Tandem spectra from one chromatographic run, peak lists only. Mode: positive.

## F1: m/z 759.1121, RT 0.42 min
strong (>30%): 121.0648 622.0279
medium (5-30%): 138.0916 623.0312
weak (<5%): 93.0691 103.0361 122.0693 136.0613 139.0969 393.9751 477.9936 540.0084 558.0153 602.0235 624.0337 647.3983

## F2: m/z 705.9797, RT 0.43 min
strong (>30%): 602.0221 690.0046 705.9764
medium (5-30%): 326.9118 338.8868 350.0146 390.0056 409.1067 517.5772 533.9046 538.0215 540.0049 547.9003 559.2008 571.9446 582.0175 596.5976 603.0287 604.0176 629.4312 647.9901 649.2135 674.7998 677.9797 685.9740 686.9630 688.0076 691.0017

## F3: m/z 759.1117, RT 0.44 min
strong (>30%): 121.0647 622.0284
medium (5-30%): 138.0919 623.0311
weak (<5%): 122.0683 139.0947 455.9952 477.9914 540.0027 558.0176 602.0225 621.6595 624.0318

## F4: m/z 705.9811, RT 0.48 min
strong (>30%): 582.0137 602.0222 705.9780
medium (5-30%): 84.9600 192.9509 198.9415 248.1657 268.9514 455.6993 477.9707 477.9867 508.5335 512.7544 519.9926 540.0005 561.8691 562.0052 581.9177 593.6924 603.0213 608.6719 622.0298 644.0012 665.9604 669.9966 685.9719 688.0151 690.0073

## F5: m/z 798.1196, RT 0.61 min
strong (>30%): 160.0762
medium (5-30%): 161.0780 177.1040 622.0267
weak (<5%): 133.0609 153.0412 204.0834 312.9608 402.2122 442.1309 444.2689 452.0551 468.0244 474.0578 516.1240 537.0981 540.0131 562.6436 567.0782 568.9862 584.6297 596.4371 597.6584 622.1284 623.0277 705.9711 713.6276 760.0165

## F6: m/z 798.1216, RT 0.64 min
strong (>30%): 160.0756
medium (5-30%): 161.0777 177.1011 622.0290
weak (<5%): 117.0616 123.0660 142.0611 159.0634 162.0433 173.1359 187.1125 315.1275 337.3488 368.8940 370.0499 380.0108 418.8385 432.9918 453.4406 477.9747 480.0905 536.9872 566.1633 570.3407 585.0726 623.0313 684.6276 705.9833

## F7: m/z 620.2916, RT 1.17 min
strong (>30%): 477.9901 540.0059
medium (5-30%): 125.9914 289.9449 290.9275 291.9375 331.9531 333.9505 351.9595 353.9586 393.9703 413.9778 415.9717 455.9877 457.9837 475.9930 541.0104 558.0173
weak (<5%): 248.9812 269.9361 274.9323 287.9487 292.9256 311.9460 329.9612 336.9489 395.9669 478.9833

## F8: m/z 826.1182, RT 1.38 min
strong (>30%): 188.0707 622.0287
medium (5-30%): 146.0586 156.0787 166.0450 189.0750 190.0769 193.1283 205.0965 270.1053 275.0290 419.9232 438.0201 444.4996 517.9802 568.5490 600.9292 610.1072 621.7159 621.9583 623.0293 694.8622 718.0227
weak (<5%): 540.0051

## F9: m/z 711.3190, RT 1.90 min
strong (>30%): 221.1287 249.1245 493.1973 606.2699
medium (5-30%): 124.0749 126.0511 160.0923 182.0983 189.0722 195.1121 217.0820 233.1529 245.0781 250.1302 277.1203 312.1618 313.1475 314.1719 330.1673 345.1383 378.1669 393.1621 393.2371 447.2382 475.1825 494.1961 578.2789 607.3004

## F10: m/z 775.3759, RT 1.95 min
strong (>30%): 186.1248 214.1180
medium (5-30%): 141.1037 142.1110 169.0988 182.0849 185.1638 187.1286 201.1222 203.0642 204.0910 213.1575 215.1385 239.1300 244.0981 282.1786 285.1258 296.1607 300.1497 301.1160 305.1854 327.2057 414.1988 417.1449 420.2077 442.2704 519.2829 669.3297

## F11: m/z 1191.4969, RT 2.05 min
strong (>30%): 462.2664 480.2771 498.2874
medium (5-30%): 337.2524 460.2514 463.2703 464.2689 478.2617 481.2799 482.2767 496.2713 499.2908 500.2887 514.2814 516.2966 1013.5773 1014.5797 1031.5846 1032.5901 1111.5424
weak (<5%): 338.2552 479.2644 517.3011 1029.5682 1033.5870 1093.5295 1109.5328 1112.5443

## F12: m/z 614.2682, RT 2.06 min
strong (>30%): 337.2523 462.2662 463.2690
medium (5-30%): 126.0223 208.0651 209.1328 227.1433 227.1791 319.2420 338.2547 464.2659 480.2755
weak (<5%): 145.1007 148.0049 185.1345 199.1484 213.1641 225.1625 228.1467 241.1583 241.1953 295.2076 320.2440 352.1557 465.2681 481.2789 482.2810 498.2877

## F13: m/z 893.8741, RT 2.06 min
strong (>30%): 462.2667 463.2695 480.2758
medium (5-30%): 337.2524 338.2552 460.2513 464.2661 478.2605 481.2789 482.2777 498.2877 499.2915
weak (<5%): 126.0230 208.0649 209.1317 227.1441 319.2416 335.2369 352.1549 354.1683 461.2522 465.2675 479.2667 496.2712 500.2885 514.2849 516.2983 517.3013

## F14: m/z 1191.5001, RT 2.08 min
strong (>30%): 462.2672 480.2771 498.2876
medium (5-30%): 337.2523 463.2700 464.2690 478.2613 481.2796 482.2775 499.2909 516.2958 1013.5751 1014.5781 1031.5870 1032.5902 1111.5408
weak (<5%): 496.2716 500.2887 514.2804 517.2993 995.5649 1015.5790 1029.5693 1033.5886 1093.5292 1112.5424 1113.5419 1191.4939

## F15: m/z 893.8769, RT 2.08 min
strong (>30%): 462.2668 463.2700 480.2757
medium (5-30%): 319.2414 337.2517 464.2671 478.2620 481.2799 498.2881 499.2908
weak (<5%): 126.0226 208.0628 213.1645 227.1431 228.1446 241.1990 320.2417 335.2367 338.2556 352.1580 355.2597 460.2522 465.2636 479.2617 482.2757 500.2897 516.2979 517.3034

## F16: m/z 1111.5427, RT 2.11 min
strong (>30%): 462.2662 463.2691 480.2776 498.2871
medium (5-30%): 337.2524 464.2675 481.2793 482.2774 499.2897 500.2868 516.2987 517.3010 1031.5825
weak (<5%): 126.0223 208.0663 319.2409 338.2552 355.2646 420.2188 460.2517 465.2688 478.2608 483.2806 496.2718 514.2796 1013.5760 1032.5896 1033.5924

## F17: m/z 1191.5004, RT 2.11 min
strong (>30%): 462.2661 463.2712 480.2770 498.2878
medium (5-30%): 320.1602 337.2508 338.2551 464.2667 481.2808 482.2792 498.2223 499.2917 500.2787 514.2859 515.2834 516.2905 517.3018 995.5628 1013.5682 1014.5760 1015.5766 1031.5833 1032.5857 1033.5824 1111.5479 1112.5544
weak (<5%): 147.1122 596.2456

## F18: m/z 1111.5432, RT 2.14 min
strong (>30%): 462.2667 480.2771 498.2858
medium (5-30%): 337.2524 463.2693 464.2663 481.2795 499.2888 516.2966 1031.5834
weak (<5%): 126.0221 187.1069 319.2423 320.1631 338.2557 460.2519 465.2655 478.2627 479.2659 482.2789 483.2760 496.2700 500.2869 514.2816 517.2979 596.2571 1013.5710 1032.5911

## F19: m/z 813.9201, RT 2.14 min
strong (>30%): 337.2524 462.2661 463.2678 480.2760
medium (5-30%): 126.0218 159.1168 208.0641 319.2415 320.2458 338.2559 355.2613 464.2657 478.2603 481.2802 482.2776 498.2885 499.2880
weak (<5%): 128.0176 199.1501 209.1343 213.1690 227.1445 227.1795 237.1665 241.1979 314.1431 356.2671 516.2946

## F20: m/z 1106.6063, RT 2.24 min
strong (>30%): 591.3169 592.3198 593.3313
medium (5-30%): 343.1656 344.1700 480.2769 594.3351
weak (<5%): 345.1740 462.2642 463.2721 466.2315 467.2403 468.2457 469.2539 470.2610 498.2883 589.3038 590.3061 595.3401

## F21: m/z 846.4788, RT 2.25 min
strong (>30%): 337.2522 462.2664 463.2696 480.2766
medium (5-30%): 126.0219 267.1725 319.2424 331.1886 338.2539 464.2697 481.2817 498.2886
weak (<5%): 159.1176 208.0663 209.1342 211.1102 227.1455 285.1842 313.1798 316.1656 320.2476 332.1887 339.2597 368.1872 478.2569 482.2773 591.3157 593.3320

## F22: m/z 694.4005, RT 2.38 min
strong (>30%): 120.0806 215.1388 302.1730
medium (5-30%): 130.0867 157.0932 159.0915 185.0934 186.1309 213.1679 220.1447 233.1670 248.1376 261.1234 276.1370 299.1432 299.2021 301.1560 303.1719 316.1682 331.2255 345.1983 355.2689 371.2614 372.1903 421.7080 442.2560 464.2794 542.2944

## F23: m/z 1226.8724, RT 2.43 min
strong (>30%): 355.2638 373.2743
medium (5-30%): 356.2663 374.2769 391.2841
weak (<5%): 159.1171 337.2527 338.2560 343.2630 357.2703 375.2794 392.2869 409.2933 817.5781 818.5820

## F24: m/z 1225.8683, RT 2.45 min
strong (>30%): 355.2641 373.2749
medium (5-30%): 356.2672 374.2779 391.2844
weak (<5%): 159.1183 337.2535 357.2699 375.2798 392.2873 817.5795 818.5835

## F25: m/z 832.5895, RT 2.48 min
strong (>30%): 353.2475 354.2509 355.2617 371.2581 373.2734 389.2679 407.2784
medium (5-30%): 245.1541 271.1696 317.2241 335.2365 336.2391 356.2667 372.2617 374.2773 390.2708 391.2820 408.2808 424.3044 429.2603
weak (<5%): 159.1183 272.1736 337.2484 387.2532 392.2835 425.3058 426.3151 447.2715

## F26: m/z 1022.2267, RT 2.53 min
strong (>30%): 355.2639 373.2744 391.2844
medium (5-30%): 337.2532 356.2664 374.2774 392.2872
weak (<5%): 159.1172 319.2420 338.2553 343.2622 357.2683 375.2796 393.2895 817.5795 818.5817

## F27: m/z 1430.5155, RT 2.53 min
strong (>30%): 355.2632 373.2738 391.2841
medium (5-30%): 356.2654 374.2762 389.2683 392.2876 407.2791 817.5790 818.5818
weak (<5%): 159.1171 207.1395 319.2411 337.2518 338.2563 343.2676 353.2480 357.2689 371.2566 375.2805 390.2722 393.2891 408.2852 409.2952 815.5695 816.5668 819.5845 820.5886

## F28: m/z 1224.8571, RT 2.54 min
strong (>30%): 355.2629 373.2739 391.2843
medium (5-30%): 337.2533 353.2471 356.2671 371.2576 374.2772 389.2668 392.2876 817.5794 818.5818
weak (<5%): 159.1176 335.2382 338.2546 343.2616 354.2496 357.2685 372.2621 375.2799 390.2717 393.2897 407.2798 408.2823 409.2928 815.5650 819.5815

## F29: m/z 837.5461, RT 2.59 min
strong (>30%): 355.2632 373.2736 374.2766 431.2764
medium (5-30%): 356.2666 375.2793 391.2827 426.3201 429.2608 432.2796 449.2872
weak (<5%): 161.1336 207.1381 213.1651 223.1685 245.1539 247.1699 319.2422 337.2514 357.2689 392.2874 427.3239 428.3250 430.2642 450.2883

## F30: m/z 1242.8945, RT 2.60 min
strong (>30%): 373.2752 426.3216
medium (5-30%): 355.2642 374.2778 391.2845 427.3242 817.5809 818.5838
weak (<5%): 356.2664 375.2799 392.2878 409.2943 431.2759 799.5692 800.5721 819.5854 839.5612

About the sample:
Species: Mus musculus
Mass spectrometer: impact
Study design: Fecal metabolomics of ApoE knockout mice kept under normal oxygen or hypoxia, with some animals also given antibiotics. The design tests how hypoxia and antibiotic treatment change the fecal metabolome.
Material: feces
Genotype: ApoE knockout
Study: ApoE-Knockout Mice Hypoxia Antibiotics
